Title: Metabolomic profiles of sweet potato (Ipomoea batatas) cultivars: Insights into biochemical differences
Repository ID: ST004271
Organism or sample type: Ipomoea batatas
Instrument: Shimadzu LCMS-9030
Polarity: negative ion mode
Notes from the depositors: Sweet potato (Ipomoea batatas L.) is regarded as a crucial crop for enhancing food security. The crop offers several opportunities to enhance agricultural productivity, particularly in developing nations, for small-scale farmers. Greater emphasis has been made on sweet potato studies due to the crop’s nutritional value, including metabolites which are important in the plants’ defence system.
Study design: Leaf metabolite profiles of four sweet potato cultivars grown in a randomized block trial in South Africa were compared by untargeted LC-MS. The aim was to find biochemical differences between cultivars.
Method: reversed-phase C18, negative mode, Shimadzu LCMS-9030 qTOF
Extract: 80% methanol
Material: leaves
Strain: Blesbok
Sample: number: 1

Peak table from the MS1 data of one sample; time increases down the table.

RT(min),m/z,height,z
7.03,811.3465,1.3e3,-
7.03,577.5968,1.2e3,-
7.04,511.2092,1.4e3,-
7.04,726.4019,2.9e3,-
7.04,499.2090,2.9e3,-
7.04,295.2281,1.9e3,-
7.04,593.1296,1.6e3,-
7.04,664.3850,1.4e3,-
7.04,679.3923,1.3e3,1
7.04,565.4931,9.4e2,-
7.05,962.5558,1.7e3,-
7.05,578.0959,1.4e3,-
7.05,541.2697,1.1e3,-
7.06,577.4133,3.3e3,-
7.06,515.1998,1.9e3,-
7.06,443.3457,1.6e3,-
7.06,593.1521,1.2e3,-
7.06,573.2941,1.4e3,-
7.07,950.5554,3.0e3,1
7.07,520.4026,1.6e3,-
7.07,651.2810,2.3e3,-
7.07,519.2734,1.7e3,-
7.08,616.3026,3.4e3,-
7.08,766.5265,1.9e3,-
7.08,594.4136,1.1e3,-
7.08,762.5306,1.9e3,-
7.08,593.3919,1.0e3,-
7.08,506.3095,3.7e3,-
7.08,531.3185,2.5e3,-
7.08,664.2581,1.3e3,-
7.09,577.3959,1.5e3,-
7.09,638.2662,1.4e3,-
7.09,522.2749,2.3e3,-
7.09,555.2759,1.0e3,-
7.09,419.2210,3.2e3,-
7.09,565.4627,2.4e3,-
7.09,764.5288,2.1e3,-
7.09,567.3408,1.6e3,-
7.09,617.3064,1.1e3,-
7.09,565.9199,9.8e2,-
7.10,556.3006,2.8e3,1
7.10,593.4101,2.0e3,-
7.10,564.6129,9.5e2,-
7.10,542.2515,2.3e3,-
7.11,478.2936,1.4e3,-
7.11,701.3563,2.3e3,-
7.11,555.3069,2.2e3,-
7.11,700.3073,1.3e3,-
7.11,831.5062,9.5e2,-
7.12,577.3817,1.0e3,-
7.12,431.3486,1.7e3,-
7.12,702.3597,9.5e2,-
7.12,661.4822,9.3e2,-
7.13,569.2746,1.5e3,-
7.13,527.3003,1.4e3,-
7.13,379.1565,1.0e3,-
7.13,275.1686,2.4e3,1
7.13,830.5043,1.6e3,-
7.13,479.2424,1.0e3,-
7.14,564.4894,2.2e3,-
7.14,596.4257,2.2e3,-
7.14,621.2374,1.4e3,1
7.15,595.6678,1.4e3,-
7.15,595.1960,2.7e3,-
7.15,579.1929,2.2e3,-
7.16,596.1264,2.4e3,-
7.16,597.0462,1.8e3,-
7.16,564.4548,1.2e3,-
7.16,580.4482,1.2e3,-
7.16,375.1858,1.1e3,-
7.16,596.6629,1.0e3,-
7.17,595.7358,1.5e3,-
7.17,596.0948,1.3e3,-
7.17,579.5420,1.1e3,-
7.17,595.6142,1.1e3,-
7.17,597.0068,1.6e3,-
7.17,580.4279,3.5e3,-
7.17,597.4964,1.3e3,-
7.17,579.7104,1.2e3,-
7.17,579.5916,1.2e3,-
7.17,595.5573,1.1e3,-
7.18,595.8585,2.3e3,-
7.18,580.2194,1.5e3,-
7.18,595.8051,2.1e3,-
7.18,596.2205,1.9e3,-
7.18,595.8437,1.7e3,-
7.18,579.8733,1.0e3,-
7.18,580.1331,1.7e3,-
7.18,580.3961,1.4e3,-
7.19,696.2182,2.9e3,1
7.19,596.5424,2.3e3,-
7.19,579.5530,2.0e3,-
7.19,580.5380,1.1e3,3
7.19,870.3784,1.1e3,-
7.19,397.2272,3.4e3,-
7.19,597.4470,2.3e3,-
7.19,597.1398,2.0e3,-
7.19,580.1441,1.7e3,1
7.19,596.6232,1.5e3,-
7.19,579.4512,3.6e3,-
